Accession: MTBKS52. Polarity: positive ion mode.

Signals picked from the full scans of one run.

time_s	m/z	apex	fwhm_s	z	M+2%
965	553.522	4.6e1	6	-	-
965	565.503	4.6e1	4	-	-
966	568.543	7.5e1	4	1	-
966	593.552	4.4e1	6	-	-
966	526.493	3.7e1	3	-	-
966	498.474	3.6e1	11	-	-
966	520.441	2.7e1	5	-	-
966	738.632	1.7e1	5	-	-
966	513.482	1.5e1	4	-	-
966	579.249	1.4e1	5	-	-
967	604.546	6.9e1	6	-	-
967	614.521	5.1e1	8	-	-
967	635.583	3.9e1	5	-	-
967	413.245	3.7e1	14	-	-
967	601.368	3.5e1	5	-	-
967	537.479	3.4e1	5	-	-
967	146.981	3.3e1	12	-	-
967	616.544	5.4e1	7	-	-
967	674.610	4.1e1	15	-	-
967	637.590	3.5e1	4	-	-
967	103.962	1.8e1	2	-	-
967	102.134	1.7e1	15	-	-
967	641.532	1.6e1	5	-	-
968	538.494	6.1e1	12	-	-
968	574.499	4.9e1	4	-	-
968	690.630	3.5e1	7	-	-
968	679.629	3.1e1	4	-	-
968	651.601	2.8e1	4	-	-
968	639.599	2.7e1	5	-	-
968	572.485	2.4e1	3	-	-
968	684.588	2.4e1	3	-	-
968	927.176	2.0e1	5	-	-
968	265.957	1.9e1	4	-	-
968	698.595	1.7e1	6	-	-
968	628.364	1.6e1	4	-	-
968	588.504	5.8e1	17	-	-
968	650.615	5.4e1	9	-	-
968	441.289	3.6e1	7	-	-
968	569.549	3.2e1	5	-	-
968	141.987	2.9e1	3	-	-
